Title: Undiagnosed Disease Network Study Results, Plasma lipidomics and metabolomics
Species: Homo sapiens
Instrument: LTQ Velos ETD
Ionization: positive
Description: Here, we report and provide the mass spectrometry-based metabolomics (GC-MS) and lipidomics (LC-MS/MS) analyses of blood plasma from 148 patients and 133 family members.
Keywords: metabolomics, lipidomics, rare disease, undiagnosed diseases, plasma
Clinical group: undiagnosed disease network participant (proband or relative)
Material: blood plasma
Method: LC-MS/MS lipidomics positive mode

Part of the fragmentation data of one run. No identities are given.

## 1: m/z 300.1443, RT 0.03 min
• 283.0607 [1.00]
• 282.1223 [0.72]
• 265.0234 [0.24]
• 264.1641 [0.14]
• 223.1200 [0.13]
• 168.1717 [0.10]
• 258.9943 [0.10]
• 265.9596 [0.10]
• 213.0361 [0.09]
• 238.1559 [0.09]

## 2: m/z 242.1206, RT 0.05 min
• 223.8229 [1.00]
• 206.2251 [0.38]
• 167.0941 [0.27]
• 182.1046 [0.25]
• 172.1830 [0.20]
• 213.9934 [0.18]
• 201.0328 [0.16]
• 169.0556 [0.14]
• 123.1189 [0.12]
• 170.9062 [0.11]

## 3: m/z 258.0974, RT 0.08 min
• 99.0017 [1.00]
• 240.2965 [0.96]
• 241.1793 [0.87]
• 216.1951 [0.18]
• 160.0166 [0.10]
• 186.0999 [0.10]
• 130.8977 [0.10]
• 199.2346 [0.09]
• 139.1273 [0.09]
• 184.8548 [0.08]

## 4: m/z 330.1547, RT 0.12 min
• 207.1305 [1.00]
• 186.0217 [0.65]
• 312.1479 [0.32]
• 313.1558 [0.28]
• 258.1084 [0.20]
• 272.0827 [0.18]
• 145.0685 [0.17]
• 295.1124 [0.09]
• 260.0116 [0.07]
• 299.2176 [0.07]

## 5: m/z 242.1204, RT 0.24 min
• 224.1039 [1.00]
• 182.0891 [0.45]
• 225.2184 [0.38]
• 200.0990 [0.26]
• 200.9796 [0.24]
• 141.9660 [0.22]
• 131.0977 [0.21]
• 206.9867 [0.18]
• 199.0186 [0.16]
• 167.0541 [0.16]

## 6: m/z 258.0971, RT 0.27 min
• 241.0178 [1.00]
• 240.2471 [0.85]
• 99.0300 [0.74]
• 106.0689 [0.21]
• 216.2256 [0.20]
• 226.1858 [0.20]
• 217.0768 [0.17]
• 239.1266 [0.14]
• 182.1285 [0.11]
• 237.7601 [0.09]

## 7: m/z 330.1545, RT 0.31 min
• 207.0464 [1.00]
• 186.0312 [0.38]
• 313.1559 [0.26]
• 272.1266 [0.16]
• 186.9386 [0.14]
• 312.1701 [0.13]
• 144.9487 [0.10]
• 258.1084 [0.08]
• 124.0238 [0.06]
• 311.2451 [0.05]

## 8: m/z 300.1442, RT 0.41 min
• 283.0013 [1.00]
• 282.1728 [0.93]
• 167.9940 [0.37]
• 258.2682 [0.20]
• 256.1205 [0.14]
• 138.1572 [0.14]
• 239.2252 [0.13]
• 176.1317 [0.12]
• 207.1053 [0.12]
• 210.0185 [0.12]

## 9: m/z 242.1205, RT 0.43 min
• 182.0443 [1.00]
• 201.0517 [0.62]
• 142.0573 [0.48]
• 194.1380 [0.45]
• 156.1320 [0.35]
• 199.9763 [0.33]
• 222.2826 [0.33]
• 107.0812 [0.31]
• 210.0143 [0.24]
• 169.1123 [0.22]

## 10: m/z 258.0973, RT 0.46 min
• 241.1573 [1.00]
• 240.0974 [0.76]
• 98.9960 [0.54]
• 216.8514 [0.25]
• 186.0903 [0.17]
• 213.1341 [0.11]
• 168.1750 [0.08]
• 129.0125 [0.08]
• 212.1077 [0.07]
• 216.0335 [0.07]

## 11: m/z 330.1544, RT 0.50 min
• 207.0652 [1.00]
• 186.1764 [0.31]
• 313.1946 [0.27]
• 312.0578 [0.16]
• 145.0112 [0.15]
• 272.0071 [0.13]
• 245.0406 [0.07]
• 258.3188 [0.07]
• 286.2591 [0.06]
• 284.3446 [0.05]

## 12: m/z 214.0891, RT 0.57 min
• 197.1421 [1.00]
• 196.1722 [0.49]
• 184.1847 [0.27]
• 110.0456 [0.23]
• 119.0362 [0.20]
• 169.1033 [0.20]
• 96.9319 [0.19]
• 172.1026 [0.17]
• 132.1181 [0.16]
• 142.1181 [0.16]

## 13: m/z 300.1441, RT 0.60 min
• 282.3142 [1.00]
• 283.3272 [0.61]
• 240.0201 [0.19]
• 254.1993 [0.17]
• 202.0354 [0.09]
• 154.1508 [0.08]
• 156.0340 [0.08]
• 268.2846 [0.07]
• 265.1700 [0.06]
• 225.0296 [0.06]

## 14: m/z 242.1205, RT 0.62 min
• 224.0211 [1.00]
• 225.1584 [0.37]
• 200.8857 [0.21]
• 182.1136 [0.13]
• 198.1381 [0.11]
• 223.2371 [0.11]
• 83.9977 [0.07]
• 183.1498 [0.07]
• 154.0233 [0.07]
• 88.1052 [0.05]

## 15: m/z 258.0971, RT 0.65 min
• 241.2531 [1.00]
• 240.1854 [0.88]
• 99.0373 [0.33]
• 141.0724 [0.12]
• 198.1292 [0.11]
• 212.2072 [0.11]
• 226.7506 [0.08]
• 165.1015 [0.08]
• 216.9573 [0.07]
• 170.1458 [0.07]

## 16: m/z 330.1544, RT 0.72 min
• 330.1531 [1.00]
• 207.1386 [0.77]
• 186.0195 [0.29]
• 313.1651 [0.23]
• 272.0897 [0.14]
• 187.1139 [0.08]
• 245.2454 [0.06]
• 145.0563 [0.05]
• 165.1424 [0.05]
• 288.9517 [0.05]

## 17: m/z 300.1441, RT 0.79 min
• 283.0425 [1.00]
• 282.1724 [0.88]
• 168.0673 [0.39]
• 169.1127 [0.25]
• 263.1847 [0.23]
• 258.0621 [0.20]
• 223.2290 [0.16]
• 106.0087 [0.15]
• 255.3174 [0.13]
• 228.1991 [0.13]

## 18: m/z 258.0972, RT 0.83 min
• 241.1626 [1.00]
• 98.9317 [0.80]
• 240.0858 [0.70]
• 211.9970 [0.27]
• 216.2675 [0.26]
• 217.1299 [0.21]
• 178.9442 [0.16]
• 76.0805 [0.15]
• 186.1375 [0.11]
• 236.8344 [0.11]

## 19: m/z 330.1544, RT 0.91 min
• 206.9957 [1.00]
• 186.0630 [0.25]
• 313.1339 [0.24]
• 272.1939 [0.17]
• 145.0334 [0.11]
• 312.0256 [0.07]
• 187.0684 [0.06]
• 284.2955 [0.05]
• 213.1541 [0.05]
• 258.1433 [0.05]

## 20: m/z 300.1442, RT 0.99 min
• 283.1552 [1.00]
• 282.1782 [0.74]
• 265.2791 [0.19]
• 99.9907 [0.13]
• 181.0588 [0.11]
• 236.1362 [0.10]
• 284.1982 [0.07]
• 227.2091 [0.06]
• 164.9881 [0.06]
• 194.1720 [0.05]

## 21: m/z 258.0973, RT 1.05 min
• 241.0742 [1.00]
• 239.9709 [0.56]
• 99.0375 [0.44]
• 216.9875 [0.23]
• 198.1929 [0.13]
• 106.1012 [0.11]
• 202.2304 [0.11]
• 168.1168 [0.09]
• 223.2734 [0.09]
• 122.9941 [0.08]

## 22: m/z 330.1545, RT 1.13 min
• 207.1757 [1.00]
• 313.2675 [0.28]
• 186.1808 [0.24]
• 312.2976 [0.21]
• 272.3157 [0.13]
• 294.9350 [0.08]
• 145.0382 [0.08]
• 289.2416 [0.08]
• 269.8221 [0.07]
• 124.0948 [0.06]

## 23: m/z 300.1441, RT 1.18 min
• 283.0971 [1.00]
• 282.2913 [0.96]
• 240.1792 [0.35]
• 272.2386 [0.16]
• 168.9271 [0.11]
• 226.1597 [0.10]
• 202.1137 [0.10]
• 99.0833 [0.09]
• 219.1065 [0.09]
• 101.1219 [0.08]

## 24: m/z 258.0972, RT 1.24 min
• 241.2520 [1.00]
• 99.0054 [0.92]
• 240.2829 [0.48]
• 216.9392 [0.18]
• 214.9940 [0.12]
• 139.0289 [0.11]
• 148.1188 [0.09]
• 178.9146 [0.08]
• 234.9450 [0.08]
• 128.0315 [0.07]

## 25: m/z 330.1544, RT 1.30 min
• 207.0316 [1.00]
• 313.0654 [0.26]
• 186.0715 [0.24]
• 312.2184 [0.14]
• 272.1475 [0.13]
• 145.1437 [0.07]
• 268.2473 [0.06]
• 277.1166 [0.06]
• 254.0152 [0.05]
• 97.0840 [0.05]

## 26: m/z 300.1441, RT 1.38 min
• 282.2429 [1.00]
• 283.2033 [0.87]
• 270.2368 [0.27]
• 175.1842 [0.26]
• 265.0583 [0.22]
• 258.0281 [0.21]
• 168.0336 [0.21]
• 254.3151 [0.19]
• 256.0216 [0.18]
• 106.0401 [0.17]

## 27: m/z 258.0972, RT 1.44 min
• 240.1865 [1.00]
• 241.0421 [0.79]
• 99.0451 [0.35]
• 216.8851 [0.29]
• 165.1862 [0.12]
• 186.1672 [0.11]
• 243.2637 [0.10]
• 113.1482 [0.09]
• 200.1432 [0.09]
• 197.2487 [0.08]

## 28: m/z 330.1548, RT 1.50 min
• 207.0878 [1.00]
• 186.1200 [0.32]
• 313.3064 [0.22]
• 145.1228 [0.16]
• 312.2646 [0.13]
• 272.1391 [0.11]
• 258.2335 [0.09]
• 289.1360 [0.07]
• 267.3354 [0.05]
• 270.0815 [0.04]

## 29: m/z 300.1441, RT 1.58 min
• 283.0613 [1.00]
• 282.1078 [0.89]
• 241.1592 [0.35]
• 168.9940 [0.17]
• 258.0302 [0.17]
• 200.0360 [0.14]
• 264.1452 [0.09]
• 168.0686 [0.09]
• 114.0255 [0.09]
• 237.1684 [0.09]

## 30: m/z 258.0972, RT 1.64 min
• 240.1541 [1.00]
• 241.1278 [0.72]
• 99.0314 [0.31]
• 258.0975 [0.19]
• 234.9949 [0.14]
• 201.1983 [0.14]
• 216.8432 [0.11]
• 198.0804 [0.11]
• 129.0073 [0.07]
• 197.0804 [0.07]

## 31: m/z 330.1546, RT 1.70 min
• 207.0604 [1.00]
• 330.1574 [0.83]
• 186.0018 [0.26]
• 313.2166 [0.23]
• 258.1288 [0.11]
• 288.2228 [0.11]
• 267.3279 [0.11]
• 272.2289 [0.06]
• 145.1506 [0.06]
• 321.7169 [0.05]

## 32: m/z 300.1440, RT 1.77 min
• 282.2610 [1.00]
• 283.0744 [0.82]
• 255.1878 [0.20]
• 228.2873 [0.19]
• 241.1964 [0.12]
• 123.0902 [0.10]
• 167.9384 [0.10]
• 94.8854 [0.09]
• 183.0189 [0.08]
• 272.1714 [0.08]

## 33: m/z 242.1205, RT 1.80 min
• 224.1321 [1.00]
• 225.1403 [0.28]
• 201.0301 [0.21]
• 200.0653 [0.17]
• 178.1848 [0.17]
• 197.0449 [0.10]
• 183.1016 [0.09]
• 205.9952 [0.09]
• 96.9377 [0.08]
• 181.1085 [0.07]

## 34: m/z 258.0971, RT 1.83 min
• 241.1803 [1.00]
• 98.9763 [0.37]
• 240.2108 [0.36]
• 216.9576 [0.20]
• 179.0679 [0.12]
• 128.0529 [0.11]
• 114.1293 [0.10]
• 235.0754 [0.06]
• 138.9726 [0.06]
• 202.2125 [0.05]

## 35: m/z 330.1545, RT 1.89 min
• 207.0322 [1.00]
• 313.1248 [0.26]
• 186.0413 [0.21]
• 312.1974 [0.15]
• 269.2556 [0.09]
• 295.2262 [0.08]
• 272.2801 [0.07]
• 271.1935 [0.07]
• 258.0140 [0.07]
• 213.1479 [0.06]

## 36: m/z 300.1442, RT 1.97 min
• 283.0526 [1.00]
• 282.1624 [0.51]
• 240.8877 [0.15]
• 236.8015 [0.14]
• 167.9929 [0.12]
• 265.3234 [0.08]
• 207.2558 [0.07]
• 242.1695 [0.07]
• 264.2776 [0.07]
• 257.1383 [0.07]

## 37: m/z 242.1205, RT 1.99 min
• 224.0943 [1.00]
• 225.0770 [0.87]
• 182.0953 [0.44]
• 194.1848 [0.34]
• 199.1930 [0.30]
• 201.0064 [0.21]
• 128.0018 [0.17]
• 122.9739 [0.13]
• 140.0252 [0.12]
• 207.0046 [0.10]

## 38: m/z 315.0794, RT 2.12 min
• 254.2596 [1.00]
• 187.1054 [0.79]
• 297.1891 [0.53]
• 257.0994 [0.35]
• 269.1758 [0.31]
• 182.0173 [0.26]
• 273.3221 [0.18]
• 296.1187 [0.17]
• 247.2000 [0.16]
• 271.1787 [0.15]

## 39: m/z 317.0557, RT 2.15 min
• 271.0195 [1.00]
• 299.0363 [0.78]
• 288.9857 [0.50]
• 300.1203 [0.09]
• 256.2307 [0.08]
• 179.0544 [0.05]
• 259.1967 [0.05]

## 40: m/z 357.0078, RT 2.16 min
• 311.0044 [1.00]
• 339.0230 [0.57]
• 297.0037 [0.55]
• 295.0238 [0.43]
• 247.1244 [0.14]
• 296.0043 [0.13]
• 312.0526 [0.13]
• 347.8721 [0.12]
• 338.1510 [0.11]
• 339.9475 [0.11]

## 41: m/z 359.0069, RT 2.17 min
• 313.0323 [1.00]
• 341.0352 [0.63]
• 298.9251 [0.60]
• 297.0207 [0.23]
• 339.0575 [0.13]
• 247.1189 [0.12]
• 312.0993 [0.11]
• 340.2985 [0.10]
• 315.0684 [0.08]
• 342.0491 [0.07]

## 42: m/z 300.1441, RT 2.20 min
• 282.1677 [1.00]
• 283.1270 [0.91]
• 256.1201 [0.76]
• 106.1026 [0.39]
• 167.9732 [0.24]
• 227.1059 [0.17]
• 242.2592 [0.16]
• 169.9035 [0.15]
• 258.9856 [0.15]
• 255.1462 [0.13]

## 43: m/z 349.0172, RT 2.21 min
• 305.0041 [1.00]
• 260.9864 [0.22]
• 331.1582 [0.13]
• 214.9718 [0.05]

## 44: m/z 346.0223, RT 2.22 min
• 258.0292 [1.00]
• 346.0204 [0.60]
• 302.0204 [0.43]
• 112.0994 [0.40]
• 214.0519 [0.32]
• 243.0062 [0.26]
• 284.0200 [0.22]
• 212.0241 [0.14]
• 199.0167 [0.13]
• 186.0453 [0.12]

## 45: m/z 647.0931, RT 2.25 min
• 629.1708 [1.00]
• 615.1097 [0.85]
• 547.0817 [0.33]
• 630.2972 [0.28]
• 494.1664 [0.28]
• 331.0179 [0.27]
• 529.1747 [0.26]
• 597.2676 [0.17]
• 587.2463 [0.16]
• 423.3194 [0.13]

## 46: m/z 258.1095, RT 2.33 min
• 104.1068 [1.00]
• 258.1131 [0.63]
• 184.0733 [0.10]
• 124.9997 [0.05]

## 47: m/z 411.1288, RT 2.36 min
• 227.0680 [1.00]
• 127.0152 [0.23]
• 353.0739 [0.14]
• 197.0569 [0.11]
• 184.0731 [0.10]
• 218.0514 [0.07]
• 162.8135 [0.06]
• 255.0149 [0.06]
• 185.0854 [0.06]
• 148.1930 [0.06]

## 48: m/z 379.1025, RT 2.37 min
• 321.0495 [1.00]
• 195.0421 [0.66]
• 332.9810 [0.63]
• 288.9927 [0.46]
• 213.1338 [0.36]
• 290.3601 [0.33]
• 212.7559 [0.32]
• 154.1353 [0.29]

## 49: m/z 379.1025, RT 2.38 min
• 321.0388 [1.00]
• 361.2098 [0.25]
• 89.1177 [0.12]
• 333.1851 [0.10]
• 287.0247 [0.07]
• 88.1223 [0.06]
• 291.1147 [0.05]
• 194.9927 [0.04]
• 321.7885 [0.04]

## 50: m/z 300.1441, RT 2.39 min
• 283.1696 [1.00]
• 282.2534 [0.28]
• 268.2736 [0.08]
• 272.2425 [0.06]
• 265.2219 [0.05]
• 256.0974 [0.04]

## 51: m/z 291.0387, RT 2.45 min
• 259.0030 [1.00]
• 213.0387 [0.72]
• 273.0640 [0.13]
• 164.9787 [0.12]
• 126.9345 [0.06]

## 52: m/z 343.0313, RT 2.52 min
• 282.2021 [1.00]
• 311.0812 [0.67]
• 325.3314 [0.55]
• 283.0950 [0.46]
• 301.0652 [0.43]
• 255.1302 [0.36]
• 302.0341 [0.27]
• 279.0721 [0.26]
• 243.0266 [0.26]
• 249.2128 [0.22]

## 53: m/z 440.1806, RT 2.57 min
• 353.0323 [1.00]
• 358.0411 [0.21]
• 422.2196 [0.14]
• 423.0483 [0.12]
• 380.1544 [0.10]
• 310.2440 [0.04]

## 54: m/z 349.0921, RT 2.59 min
• 267.0097 [1.00]
• 331.2045 [0.55]
• 289.0477 [0.53]
• 305.1205 [0.26]
• 273.1258 [0.21]
• 291.1441 [0.20]
• 209.1496 [0.18]
• 319.1677 [0.18]
• 290.1100 [0.14]
• 209.8831 [0.13]

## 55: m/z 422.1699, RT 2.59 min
• 102.1274 [1.00]
• 128.9534 [0.19]
• 176.0658 [0.11]
• 342.8536 [0.07]
• 340.8812 [0.05]
• 262.8870 [0.05]
• 254.0922 [0.04]
• 186.9116 [0.04]

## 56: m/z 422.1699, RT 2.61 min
• 102.0750 [1.00]
• 340.1237 [0.69]
• 340.9497 [0.17]
• 404.2138 [0.12]
• 365.1905 [0.09]
• 363.3798 [0.08]
• 405.3201 [0.06]
• 286.2700 [0.06]
• 342.2983 [0.05]
• 366.1161 [0.05]

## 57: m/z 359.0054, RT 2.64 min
• 277.0507 [1.00]
• 271.2275 [0.50]
• 276.1245 [0.32]
• 341.1707 [0.26]
• 233.1365 [0.22]
• 301.2866 [0.22]
• 195.0878 [0.21]
• 269.2293 [0.15]
• 227.0188 [0.15]
• 342.2108 [0.13]

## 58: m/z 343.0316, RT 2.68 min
• 261.1508 [1.00]
• 300.8829 [0.92]
• 213.2587 [0.80]
• 255.0964 [0.49]
• 202.9912 [0.46]
• 268.3220 [0.29]
• 237.0148 [0.27]
• 311.2262 [0.26]
• 269.1636 [0.25]
• 283.9980 [0.25]

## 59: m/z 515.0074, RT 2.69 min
• 186.9953 [1.00]
• 268.9984 [0.48]
• 104.9921 [0.34]

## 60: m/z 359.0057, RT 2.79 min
• 277.0468 [1.00]
• 271.0258 [0.87]
• 341.2046 [0.58]
• 226.9492 [0.37]
• 285.1188 [0.25]
• 212.9806 [0.24]
• 255.0677 [0.23]
• 211.0428 [0.22]
• 195.0897 [0.17]
• 299.1215 [0.17]
